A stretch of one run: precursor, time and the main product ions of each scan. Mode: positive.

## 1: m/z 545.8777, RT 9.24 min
mz[136.9378]=21.9
mz[162.9331]=44.0
mz[164.9300]=30.1
mz[180.9469]=59.1
mz[181.9509]=21.9
mz[182.9380]=33.8
mz[216.9852]=21.6
mz[217.9869]=25.0
mz[218.9957]=30.7
mz[220.9875]=26.4
mz[222.9902]=30.7
mz[224.9849]=18.5
mz[230.9930]=41.8
mz[232.9880]=26.4
mz[232.9969]=23.0
mz[233.0074]=23.0
mz[245.0067]=19.6
mz[252.9608]=21.3
mz[261.0412]=20.7
mz[329.1107]=100.0
mz[331.1037]=45.7
mz[405.1241]=21.9

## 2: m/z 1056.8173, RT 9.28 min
mz[370.2017]=1.4
mz[459.2948]=1.4
mz[537.3929]=98.6
mz[538.3972]=100.0
mz[539.3965]=49.3
mz[540.3957]=16.3
mz[541.3957]=3.1
mz[543.3683]=3.0
mz[543.8745]=2.9
mz[544.3686]=3.4
mz[544.8719]=1.3

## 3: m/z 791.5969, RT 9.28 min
mz[198.0127]=18.1
mz[216.9809]=27.9
mz[218.9832]=20.1
mz[253.0029]=17.5
mz[278.2906]=18.4
mz[366.1987]=60.1
mz[366.7001]=25.0
mz[367.1974]=46.6
mz[385.1662]=35.4
mz[386.1718]=20.1
mz[387.1686]=17.5
mz[403.1850]=21.3
mz[404.1873]=21.0
mz[450.2924]=100.0
mz[450.7920]=28.4
mz[534.3837]=48.0
mz[534.8832]=75.3
mz[535.3890]=37.9
mz[537.3924]=18.1
mz[563.2047]=23.0
mz[659.3505]=17.0
mz[731.3922]=24.4

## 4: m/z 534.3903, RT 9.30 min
mz[110.9759]=19.4
mz[115.0216]=31.6
mz[126.9506]=15.6
mz[133.0333]=18.8
mz[143.0143]=58.1
mz[144.9628]=24.1
mz[145.0117]=12.5
mz[162.9710]=18.2
mz[198.9712]=30.0
mz[200.9673]=17.4
mz[216.9832]=96.6
mz[217.9851]=15.8
mz[218.9793]=28.1
mz[234.9918]=100.0
mz[235.9930]=21.7
mz[253.0096]=24.5
mz[385.1696]=87.8
mz[386.1736]=19.0
mz[387.1733]=23.9
mz[389.1661]=16.2
mz[403.1792]=64.4
mz[421.1970]=21.5

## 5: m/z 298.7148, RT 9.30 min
mz[110.9750]=19.7
mz[115.9125]=16.4
mz[126.9506]=53.6
mz[128.9521]=15.8
mz[128.9857]=29.0
mz[140.8949]=17.4
mz[140.9126]=16.4
mz[144.9617]=100.0
mz[162.9731]=41.1
mz[176.9450]=18.8
mz[180.9788]=15.1
mz[198.9729]=39.1
mz[201.0065]=21.7
mz[201.9739]=15.5
mz[204.0133]=18.1
mz[208.9463]=15.8
mz[211.0460]=17.8
mz[211.1241]=15.5
mz[216.9854]=16.4
mz[219.0172]=54.0
mz[234.9954]=58.2
mz[237.0227]=16.8

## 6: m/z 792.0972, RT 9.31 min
mz[198.0109]=19.4
mz[216.9828]=52.0
mz[234.9936]=33.3
mz[253.0043]=33.6
mz[282.1044]=23.2
mz[283.1035]=16.3
mz[316.9089]=15.6
mz[366.1980]=72.8
mz[366.6935]=37.4
mz[385.1716]=89.8
mz[386.1760]=16.8
mz[387.1585]=18.7
mz[389.1591]=18.9
mz[403.1804]=26.5
mz[450.2874]=73.5
mz[450.7925]=91.0
mz[451.7892]=24.4
mz[534.3824]=100.0
mz[534.8868]=79.7
mz[535.3839]=29.3
mz[535.8554]=18.7
mz[731.3763]=39.7

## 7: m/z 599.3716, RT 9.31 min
mz[110.9742]=17.9
mz[126.9478]=15.7
mz[144.9629]=37.4
mz[162.9713]=17.5
mz[198.9717]=16.7
mz[208.9750]=16.1
mz[216.9838]=74.0
mz[217.0532]=18.5
mz[217.9836]=23.1
mz[225.1515]=26.0
mz[234.9946]=57.6
mz[243.1592]=11.9
mz[253.0079]=22.3
mz[359.1362]=11.7
mz[385.1689]=100.0
mz[386.1744]=32.8
mz[387.1762]=14.3
mz[403.1822]=61.4
mz[404.1805]=17.5
mz[406.2249]=16.5
mz[494.6534]=11.9
mz[519.3179]=13.9

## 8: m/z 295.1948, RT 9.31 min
mz[54.9928]=23.1
mz[70.9156]=24.1
mz[110.9752]=23.6
mz[126.9530]=90.2
mz[133.1651]=27.2
mz[140.9281]=26.7
mz[144.9628]=89.2
mz[146.9921]=22.0
mz[156.8890]=28.7
mz[162.9710]=72.3
mz[167.9700]=25.1
mz[180.9895]=23.6
mz[198.9766]=44.6
mz[199.9622]=23.1
mz[201.0077]=24.6
mz[216.9855]=100.0
mz[241.1549]=24.1
mz[243.1619]=24.6
mz[244.1716]=27.7
mz[249.9058]=39.0
mz[250.9357]=28.7
mz[252.9977]=36.4

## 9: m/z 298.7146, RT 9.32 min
mz[93.0529]=17.7
mz[110.9756]=38.1
mz[126.9527]=57.0
mz[128.9538]=24.1
mz[131.8932]=22.0
mz[144.9641]=86.4
mz[158.9267]=28.5
mz[162.9727]=90.1
mz[163.9672]=17.0
mz[170.0320]=18.0
mz[180.9809]=24.5
mz[186.9198]=18.9
mz[198.9750]=68.4
mz[201.0087]=24.8
mz[214.9156]=35.9
mz[216.9840]=100.0
mz[217.9826]=24.5
mz[226.1634]=18.9
mz[234.9946]=42.7
mz[237.0282]=23.8
mz[253.0005]=37.5
mz[261.1752]=26.3

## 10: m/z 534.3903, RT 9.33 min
mz[65.0243]=11.3
mz[115.0229]=20.1
mz[143.0135]=13.5
mz[144.9624]=35.9
mz[183.8441]=11.5
mz[188.9006]=11.5
mz[198.9739]=21.3
mz[216.9841]=100.0
mz[217.9879]=16.4
mz[234.9932]=91.8
mz[235.9913]=17.2
mz[236.9897]=11.9
mz[253.0050]=19.9
mz[369.2038]=13.1
mz[385.1683]=93.7
mz[386.1725]=35.3
mz[387.1707]=20.5
mz[395.0157]=17.2
mz[403.1741]=75.8
mz[405.2020]=12.1
mz[422.1876]=12.1
mz[492.8305]=11.7

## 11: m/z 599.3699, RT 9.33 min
mz[126.9539]=13.6
mz[144.9615]=28.0
mz[162.9743]=20.7
mz[165.0240]=7.4
mz[168.9592]=8.1
mz[198.9731]=24.2
mz[216.9828]=100.0
mz[217.9883]=8.4
mz[218.9774]=17.1
mz[234.9937]=69.3
mz[235.9923]=7.6
mz[236.9898]=11.5
mz[241.1483]=7.9
mz[253.0022]=12.5
mz[255.0031]=6.9
mz[255.1048]=6.9
mz[331.1686]=9.2
mz[342.4207]=7.4
mz[385.1713]=91.5
mz[386.1673]=15.0
mz[403.1801]=44.8
mz[489.8833]=7.4

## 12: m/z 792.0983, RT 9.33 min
mz[144.9587]=25.7
mz[216.9830]=28.8
mz[234.9950]=27.5
mz[282.0987]=17.7
mz[366.1982]=33.1
mz[366.6921]=25.9
mz[367.7020]=23.0
mz[385.1682]=45.0
mz[386.1660]=30.4
mz[403.1847]=29.9
mz[404.1747]=24.6
mz[450.2860]=31.2
mz[450.7904]=70.1
mz[451.2840]=26.2
mz[451.7912]=24.6
mz[534.3826]=70.9
mz[534.8836]=100.0
mz[535.3809]=31.2
mz[535.8875]=23.3
mz[536.3839]=27.5
mz[536.8756]=15.9
mz[732.4138]=16.1

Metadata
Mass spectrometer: maXis
Run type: standard
Extract: methanol
Dose: 10 µM
Project: NIH Pharmacologically Active Library
Repository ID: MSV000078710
